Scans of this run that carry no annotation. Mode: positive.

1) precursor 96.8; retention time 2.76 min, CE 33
1) 97.0		999
2) 95.9		432

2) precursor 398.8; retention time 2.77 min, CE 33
1) 200.0		999
2) 154.0		149

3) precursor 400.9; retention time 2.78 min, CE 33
1) 200.0		999
2) 201.0		733
3) 202.0		261
4) 154.1		127
5) 288.4		62
6) 154.9		41
7) 155.9		37
8) 303.3		24
9) 253.1		22

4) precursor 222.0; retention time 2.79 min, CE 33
1) 204.1		999
2) 203.0		201
3) 205.0		167
4) 161.0		84
5) 178.1		81
6) 159.0		72
7) 84.0		72
8) 164.9		62
9) 193.1		57
10) 177.1		46

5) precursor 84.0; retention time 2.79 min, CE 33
1) 83.8		999

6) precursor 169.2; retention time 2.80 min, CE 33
1) 151.1		999
2) 152.0		577
3) 150.1		534
4) 141.0		222
5) 136.9		37
6) 123.0		34
7) 140.1		25

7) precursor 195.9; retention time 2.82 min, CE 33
1) 163.7		999
2) 178.0		52
3) 177.0		50
4) 181.7		44
5) 179.0		22

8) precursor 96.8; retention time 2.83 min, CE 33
1) 96.8		999
2) 69.1		9

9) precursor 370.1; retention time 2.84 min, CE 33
1) 335.3		999
2) 352.9		84
3) 177.1		35
4) 352.1		23

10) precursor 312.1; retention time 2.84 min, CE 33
1) 295.1		999
2) 294.4		141
3) 163.0		75
4) 293.3		30

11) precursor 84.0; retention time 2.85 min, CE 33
1) 83.8		999
2) 55.0		1

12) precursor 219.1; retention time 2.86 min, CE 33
1) 202.1		999
2) 203.2		25

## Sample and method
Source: Nicotiana tabacum
Method: LC-MS positive ion mode, Thermo LTQ
Strain: White Burley
Material: leaf
Study: M-CMV infected Nicotiana tabacum
Repository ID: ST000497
